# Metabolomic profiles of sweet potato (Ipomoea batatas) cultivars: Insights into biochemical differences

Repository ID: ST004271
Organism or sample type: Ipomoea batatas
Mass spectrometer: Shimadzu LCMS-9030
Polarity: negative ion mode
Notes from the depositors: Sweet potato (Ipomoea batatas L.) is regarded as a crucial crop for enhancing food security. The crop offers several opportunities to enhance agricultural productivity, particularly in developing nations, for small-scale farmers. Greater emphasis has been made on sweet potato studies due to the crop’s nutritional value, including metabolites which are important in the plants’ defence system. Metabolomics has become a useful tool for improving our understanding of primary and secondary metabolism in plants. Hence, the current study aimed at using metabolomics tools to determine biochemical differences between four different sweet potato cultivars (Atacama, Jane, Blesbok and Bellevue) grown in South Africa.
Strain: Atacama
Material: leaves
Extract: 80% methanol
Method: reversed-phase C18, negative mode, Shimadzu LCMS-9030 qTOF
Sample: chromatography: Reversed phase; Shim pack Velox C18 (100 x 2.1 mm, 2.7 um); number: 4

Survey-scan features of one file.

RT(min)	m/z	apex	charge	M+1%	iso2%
6.62	559.8992	3.7e3	-	-	-
6.62	560.7228	2.5e3	-	-	-
6.62	561.4522	1.8e3	-	-	-
6.62	723.4674	1.3e3	-	-	-
6.62	562.4282	1.2e3	-	-	-
6.62	651.2326	1.2e3	-	-	-
6.62	593.8355	1.1e3	-	-	-
6.62	559.7812	3.0e3	-	-	-
6.62	560.8713	2.3e3	2	36	-
6.62	560.6426	1.9e3	2	85	-
6.62	561.1726	1.7e3	-	-	-
6.62	561.8748	1.5e3	-	-	-
6.62	729.2484	1.4e3	-	-	-
6.62	562.5424	1.3e3	-	-	-
6.62	594.1007	1.2e3	-	-	-
6.62	579.8889	1.1e3	-	-	-
6.63	559.8429	4.2e3	-	-	-
6.63	559.8118	4.1e3	-	-	-
6.63	559.6568	3.5e3	-	-	-
6.63	499.2689	3.3e3	-	-	-
6.63	560.8096	2.9e3	3	54	-
6.63	560.1945	2.9e3	2	36	-
6.63	560.2253	2.3e3	3	84	-
6.63	559.7437	1.9e3	3	139	-
6.63	561.5183	1.3e3	-	-	-
6.63	562.9103	1.1e3	-	-	-
6.63	559.9294	3.5e3	-	-	-
6.63	560.9778	3.3e3	2	53	-
6.63	559.6213	3.2e3	3	96	-
6.63	560.2471	2.6e3	3	60	-
6.63	561.4026	2.6e3	-	-	-
6.63	562.0073	1.7e3	1	56	-
6.63	550.7999	1.5e3	-	-	-
6.63	562.9515	1.5e3	2	37	-
6.63	608.2306	1.4e3	1	57	-
6.63	556.6479	1.2e3	-	-	-
6.63	560.1661	3.3e3	-	-	-
6.63	560.1124	3.3e3	-	-	-
6.63	559.8736	3.1e3	-	-	-
6.63	560.2785	2.6e3	2	76	-
6.63	561.1060	2.3e3	-	-	-
6.63	549.8563	2.2e3	-	-	-
6.63	130.9438	2.1e3	-	-	-
6.63	615.2373	1.9e3	-	-	-
6.63	562.0690	1.7e3	1	57	-
6.63	561.8132	1.2e3	-	-	-
6.63	758.3021	1.1e3	-	-	-
6.63	562.3957	1.1e3	-	-	-
6.63	594.4377	1.1e3	-	-	-
6.63	551.8919	1.1e3	-	-	-
6.64	560.0316	3.4e3	-	-	-
6.64	561.0359	2.8e3	1	47	-
6.64	612.2258	2.4e3	-	-	-
6.64	515.3144	2.2e3	-	-	-
6.64	511.2089	2.2e3	-	-	-
6.64	625.2986	2.2e3	1	41	90
6.64	559.7247	2.2e3	3	127	-
6.64	561.9469	1.7e3	-	-	-
6.64	577.8131	1.5e3	-	-	-
6.64	562.0934	1.4e3	-	-	-
6.64	549.9876	1.2e3	-	-	-
6.64	561.2008	1.2e3	-	-	-
6.64	559.9825	3.6e3	-	-	-
6.64	277.1504	2.6e3	-	-	-
6.64	354.2040	1.7e3	-	-	-
6.64	552.9251	1.3e3	-	-	-
6.64	541.2707	1.2e3	-	-	-
6.64	561.5512	1.2e3	-	-	-
6.64	551.3630	1.1e3	-	-	-
6.64	577.8424	1.1e3	-	-	-
6.65	561.0054	2.7e3	-	-	-
6.65	560.7540	2.6e3	2	57	-
6.65	249.1499	1.6e3	-	-	-
6.65	562.4624	1.5e3	-	-	-
6.65	558.6874	1.2e3	-	-	-
6.65	559.6936	3.3e3	-	-	-
6.65	560.9512	2.8e3	-	-	-
6.65	603.3397	1.5e3	1	41	-
6.65	577.1190	3.8e3	-	-	-
6.65	561.9241	1.6e3	-	-	-
6.65	579.1986	1.3e3	-	-	-
6.65	551.4353	1.2e3	-	-	-
6.66	577.1883	2.6e3	-	-	-
6.66	560.5284	1.8e3	-	-	-
6.66	549.6916	1.1e3	-	-	-
6.66	559.1926	1.5e3	-	-	-
6.66	550.9629	1.1e3	-	-	-
6.67	631.2434	1.9e3	-	-	-
6.67	557.1698	1.2e3	-	-	-
6.67	577.9406	1.1e3	-	-	-
6.67	725.1803	1.1e3	-	-	-
6.67	519.2733	3.5e3	-	-	-
6.67	773.3742	3.0e3	-	-	-
6.67	277.1543	2.5e3	-	-	-
6.67	826.4883	1.5e3	-	-	-
6.67	551.3686	1.5e3	-	-	-
6.67	253.0929	1.3e3	-	-	-
6.68	549.8964	1.1e3	-	-	-
6.68	777.3605	1.0e3	-	-	-
6.68	781.3403	1.8e3	1	36	39
6.68	578.9574	1.4e3	-	-	-
6.68	420.2250	1.3e3	-	-	-
6.68	724.4760	1.2e3	2	73	-
6.68	843.3417	1.2e3	-	-	-
6.68	507.2973	1.1e3	-	-	-
6.69	567.1968	1.8e3	-	-	-
6.69	724.0993	1.5e3	-	-	-
6.69	948.5405	1.3e3	-	-	-
6.69	760.3625	1.2e3	-	-	-
6.69	726.3915	4.3e3	-	-	-
6.69	697.3668	2.5e3	-	-	-
6.69	776.3567	3.2e3	-	-	-
6.69	796.3160	2.3e3	1	53	-
6.69	789.3631	1.6e3	-	-	-
6.69	515.2000	1.5e3	2	48	-
6.69	293.2126	1.3e3	-	-	-
6.69	549.4533	1.2e3	-	-	-
6.70	759.3588	3.3e3	-	-	-
6.70	825.4851	3.0e3	-	-	-
6.70	723.9502	1.5e3	-	-	-
6.70	564.3243	1.6e3	-	-	-
6.70	774.3772	1.3e3	-	-	-
6.70	724.5534	1.3e3	-	-	-
6.70	793.3765	1.1e3	-	-	-
6.71	777.3019	2.3e3	1	36	-
6.71	863.4504	2.0e3	1	46	-
6.71	334.2392	1.3e3	-	-	-
6.71	587.2624	1.3e3	-	-	-
6.71	549.4338	1.2e3	-	-	-
6.71	485.2770	1.1e3	-	-	-
6.71	535.3137	3.0e3	1	44	-
6.71	989.5541	2.0e3	1	68	29
6.71	560.1238	1.8e3	-	-	-
6.71	577.1857	1.4e3	-	-	-
6.71	630.3044	1.1e3	-	-	-
6.71	859.3575	1.1e3	-	-	-
6.72	659.2615	2.8e3	-	-	-
6.72	313.1678	1.4e3	-	-	-
6.72	379.1564	1.2e3	-	-	-
6.72	525.2853	1.1e3	-	-	-
6.72	559.9679	1.9e3	-	-	-
6.72	577.1547	1.7e3	-	-	-
6.72	560.0182	1.6e3	-	-	-
6.72	325.2176	1.3e3	-	-	-
6.72	951.4937	1.1e3	-	-	-
6.73	542.2521	2.0e3	-	-	-
6.73	961.5332	1.7e3	1	64	-
6.73	627.2865	1.4e3	-	-	-
6.73	559.8204	1.3e3	-	-	-
6.73	810.3315	2.6e3	1	41	-
6.73	531.1467	1.7e3	-	-	-
6.73	544.2663	1.7e3	-	-	-
6.74	767.3701	2.3e3	-	-	-
6.74	751.3538	1.8e3	1	34	-
6.74	952.4973	1.4e3	-	-	-
6.74	701.3886	4.0e3	1	24	-
6.74	771.3122	1.4e3	1	59	-
6.74	785.3294	2.3e3	-	-	-
6.74	654.3805	1.7e3	-	-	-
6.74	596.1328	1.1e3	-	-	-
6.74	578.2135	1.0e3	-	-	-
6.75	695.3430	1.2e3	-	-	-
6.75	649.2681	1.5e3	-	-	-
6.75	595.8274	1.4e3	-	-	-
6.75	580.7197	1.4e3	-	-	-
6.75	576.2044	1.2e3	-	-	-
6.75	579.9646	1.0e3	-	-	-
6.76	579.7333	1.8e3	-	-	-
6.76	580.4504	1.4e3	-	-	-
6.76	543.1476	1.4e3	-	-	-
6.76	577.2057	1.2e3	-	-	-
6.76	660.2649	1.1e3	-	-	-
6.76	596.1767	2.3e3	-	-	-
6.76	596.0567	2.3e3	-	-	-
6.76	579.7848	1.9e3	-	-	-
6.76	596.1072	1.9e3	-	-	-
6.76	579.9352	1.7e3	-	-	-
6.76	786.3300	1.2e3	-	-	-
6.76	649.2750	1.7e3	-	-	-
6.76	596.0882	1.7e3	-	-	-
6.76	580.8083	1.5e3	-	-	-
6.76	598.0065	1.3e3	-	-	-
6.76	580.0444	1.3e3	-	-	-
6.76	580.7511	1.0e3	-	-	-
6.76	596.6018	1.0e3	-	-	-
6.77	580.8410	1.8e3	-	-	-
6.77	629.2288	1.6e3	-	-	-
6.77	580.8916	1.5e3	-	-	-
6.77	579.8873	1.2e3	3	80	-
6.77	580.9230	1.7e3	-	-	-
6.77	598.0692	1.3e3	-	-	-
6.77	581.9614	1.1e3	-	-	-
6.77	579.8710	2.3e3	-	-	-
6.77	579.9492	2.2e3	-	-	-
6.77	699.2475	2.1e3	-	-	-
6.77	581.0392	1.6e3	-	-	-
6.77	597.1745	1.5e3	-	-	-
6.77	581.1107	1.5e3	-	-	-
6.78	595.7713	2.0e3	-	-	-
6.78	596.7442	1.8e3	-	-	-
6.78	580.9515	1.5e3	-	-	-
6.78	679.2119	1.4e3	-	-	-
6.78	694.2094	1.3e3	-	-	-
6.78	597.4681	1.3e3	-	-	-
6.78	596.8039	2.1e3	1	31	18
6.78	595.9498	1.6e3	-	-	-
6.78	580.0611	1.4e3	-	-	-
6.78	596.0032	1.3e3	-	-	-
6.78	595.5774	1.3e3	-	-	-
6.78	598.0369	1.3e3	1	54	-
6.78	581.1754	1.2e3	-	-	-
6.78	597.5302	1.1e3	3	75	-
6.78	596.0376	1.1e3	3	147	-
6.78	597.4970	1.1e3	3	72	-
6.79	312.1722	3.5e3	-	-	-
6.79	595.8052	2.6e3	-	-	-
6.79	595.8932	2.2e3	-	-	-
6.79	595.9220	2.1e3	3	60	-
6.79	279.1668	1.9e3	-	-	-
6.79	579.8172	1.8e3	-	-	-
6.79	597.2361	1.8e3	-	-	-
6.79	595.6041	1.4e3	-	-	-
6.79	581.3764	1.3e3	-	-	-
6.79	580.5708	1.2e3	-	-	-
6.79	597.5979	1.1e3	3	125	-
6.79	579.7919	1.6e3	-	-	-
6.79	134.8943	3.8e3	-	-	-
6.79	579.6973	1.1e3	-	-	-
6.80	580.1338	3.2e3	-	-	-
6.80	596.1442	2.4e3	-	-	-
6.80	597.0677	1.9e3	-	-	-
6.80	596.7760	1.6e3	-	-	-
6.80	579.9789	1.5e3	-	-	-
6.80	595.6519	1.4e3	3	88	-
6.80	598.1316	1.1e3	3	89	-
6.80	580.1158	3.1e3	-	-	-
6.80	697.2174	2.0e3	-	-	-
6.80	595.6823	2.0e3	-	-	-
6.80	581.0066	1.8e3	-	-	-
6.80	580.4300	1.7e3	-	-	-
6.80	580.2354	1.3e3	-	-	-
6.80	582.0307	1.2e3	2	51	-
6.81	136.8915	1.7e3	-	-	-
6.81	947.5535	1.0e3	1	93	-
6.81	597.5637	1.1e3	3	86	-
6.82	595.8625	2.5e3	-	-	-
6.82	597.1015	2.4e3	-	-	-
6.82	596.2314	2.3e3	-	-	-
6.82	580.8702	1.3e3	-	-	-
6.82	596.4878	1.3e3	-	-	-
6.82	463.2477	2.3e3	-	-	-
6.82	579.8947	1.6e3	-	-	-
6.82	581.1454	1.5e3	-	-	-
6.82	596.1110	1.4e3	-	-	-
6.82	715.2544	3.5e3	1	38	-
6.82	596.9188	3.0e3	-	-	-
6.82	615.2485	2.8e3	1	43	-
6.82	441.2534	2.4e3	-	-	-
6.82	578.3201	1.8e3	-	-	-
6.82	597.4447	1.6e3	-	-	-
6.82	581.4624	1.3e3	-	-	-
6.83	869.3757	2.6e3	1	55	-
6.83	279.2330	2.1e3	-	-	-
6.83	749.3955	2.0e3	-	-	-
6.83	579.9991	1.6e3	-	-	-
6.83	515.3239	4.0e3	1	35	-
6.83	580.1986	4.0e3	-	-	-
6.83	596.8967	3.0e3	-	-	-
6.83	731.2652	2.8e3	-	-	-
6.83	611.3212	1.9e3	1	40	-
6.83	597.2089	1.6e3	-	-	-
6.83	599.3014	1.5e3	-	-	-
6.83	580.1765	4.3e3	-	-	-
6.83	613.3008	3.4e3	1	48	-
6.83	596.8338	2.0e3	-	-	-
6.83	597.0369	1.9e3	-	-	-
6.83	580.9812	1.6e3	-	-	-
6.83	579.9093	1.6e3	-	-	-
6.83	581.0720	1.1e3	3	158	-
6.84	554.3014	4.3e3	-	-	-
6.84	597.1416	2.4e3	-	-	-
6.84	595.8362	2.0e3	-	-	-
6.84	279.1704	1.6e3	-	-	-
6.84	580.9769	1.5e3	-	-	-
6.84	596.5447	1.4e3	-	-	-
6.84	580.2251	1.4e3	-	-	-
6.84	597.4090	1.7e3	-	-	-
6.84	408.2764	1.4e3	-	-	-
6.85	596.8664	2.8e3	-	-	-
6.85	596.0839	2.3e3	-	-	-
6.85	596.0230	2.1e3	-	-	-
6.85	665.2821	2.0e3	-	-	-
6.85	596.2533	1.9e3	-	-	-
6.85	580.0917	1.6e3	-	-	-
6.85	596.4602	1.3e3	-	-	-
6.85	595.4755	1.2e3	-	-	-
6.85	653.2490	2.4e3	1	39	-
6.85	596.9793	1.9e3	-	-	-
6.85	735.2089	1.3e3	-	-	-
6.85	595.2117	3.3e3	-	-	-
6.85	579.8832	2.1e3	-	-	-
6.85	579.7919	1.6e3	-	-	-
6.85	348.2546	1.2e3	-	-	-
6.86	421.2275	3.8e3	-	-	-
6.86	580.1659	3.2e3	-	-	-
6.86	597.0073	2.8e3	-	-	-
6.86	579.7036	2.4e3	-	-	-
6.86	596.9499	2.1e3	-	-	-
6.86	595.7340	1.4e3	-	-	-
6.86	597.3706	1.1e3	-	-	-
6.86	595.7137	1.9e3	-	-	-
6.86	597.9549	1.6e3	-	-	-
6.86	434.1844	1.1e3	-	-	-
6.87	595.0927	2.4e3	-	-	-
6.87	580.0801	1.7e3	-	-	-
6.87	580.0342	1.6e3	-	-	-
6.87	580.4470	1.6e3	-	-	-
6.87	579.4600	1.4e3	-	-	-
6.87	581.8716	1.1e3	-	-	-
6.87	799.2521	1.0e3	-	-	-
6.87	422.2311	1.0e3	-	-	-
6.87	648.2764	4.0e3	-	-	-
6.87	567.2859	2.8e3	1	37	-
6.87	595.2351	2.2e3	-	-	-
6.87	580.2292	1.5e3	-	-	-
6.87	580.8930	1.5e3	-	-	-
6.87	555.3050	1.3e3	-	-	-
6.88	771.3132	1.7e3	-	-	-
6.88	579.8376	1.1e3	-	-	-
6.88	691.3523	3.2e3	-	-	-
6.88	767.3697	2.1e3	1	41	-
6.88	637.2460	1.8e3	-	-	-
6.88	579.8668	1.6e3	-	-	-
6.88	579.7563	1.1e3	-	-	-
6.88	751.3534	1.9e3	-	-	-
6.88	596.4105	1.1e3	-	-	-
6.89	785.3294	3.0e3	1	39	-
6.89	690.3568	2.8e3	-	-	-
6.89	583.2894	2.3e3	-	-	-
6.89	395.2210	2.1e3	-	-	-
6.89	576.3317	1.7e3	-	-	-
6.89	580.1084	1.6e3	-	-	-
6.89	596.0030	1.6e3	-	-	-
6.89	580.4626	1.3e3	-	-	-
6.89	596.2396	2.4e3	-	-	-
6.89	702.3917	1.1e3	-	-	-
6.89	596.4736	1.0e3	-	-	-
6.89	715.3652	1.9e3	-	-	-
6.89	632.3200	1.3e3	-	-	-
6.89	612.2535	1.2e3	-	-	-
6.90	573.2909	1.6e3	-	-	-
6.90	580.8841	1.2e3	-	-	-
6.90	579.9359	1.1e3	-	-	-
6.90	595.7016	1.0e3	-	-	-
6.90	578.2065	1.5e3	-	-	-
6.90	445.3869	1.3e3	-	-	-
6.90	595.9319	1.2e3	-	-	-
6.90	772.3154	1.0e3	-	-	-
6.91	715.3696	2.5e3	1	45	40
6.91	485.2790	1.9e3	-	-	-
6.91	554.2741	1.7e3	-	-	-
6.91	605.2297	1.0e3	-	-	-
6.91	679.3934	1.4e3	1	51	-
6.91	636.2615	1.3e3	-	-	-
6.92	595.2127	2.6e3	-	-	-
6.92	863.3884	2.2e3	-	-	-
6.92	445.1571	2.1e3	-	-	-
6.92	616.3027	1.1e3	-	-	-
6.92	596.1639	2.2e3	-	-	-
6.92	600.1677	1.1e3	-	-	-
6.92	445.0842	1.2e3	-	-	-
6.92	596.0759	1.1e3	-	-	-
6.92	595.6791	1.0e3	-	-	-
6.93	580.1374	3.0e3	-	-	-
6.93	877.4661	1.6e3	1	51	-
6.93	975.5465	1.3e3	-	-	-
6.93	864.3914	1.2e3	-	-	-
6.93	922.5239	3.3e3	-	-	-
6.93	944.5056	2.5e3	-	-	-
6.93	951.5495	2.3e3	1	60	-
6.93	443.5684	1.1e3	-	-	-
6.94	593.1680	1.1e3	-	-	-
6.94	443.3919	1.1e3	-	-	-
6.94	608.0762	2.1e3	-	-	-
6.94	575.1957	1.2e3	-	-	-
6.94	596.2135	1.1e3	-	-	-
6.94	446.1263	2.6e3	-	-	-
6.94	447.6100	1.8e3	-	-	-
6.94	447.5510	1.6e3	-	-	-
6.94	447.8099	1.1e3	-	-	-
6.94	449.2544	1.0e3	-	-	-
6.95	446.6001	3.3e3	-	-	-
6.95	580.1289	1.9e3	-	-	-
6.95	923.5260	1.8e3	1	36	-
6.95	447.7194	1.7e3	-	-	-
6.95	613.1501	1.3e3	-	-	-
6.95	567.1365	1.2e3	-	-	-
6.95	446.7464	4.1e3	-	-	-
6.95	928.5060	3.0e3	-	-	-
6.95	565.1389	2.8e3	-	-	-
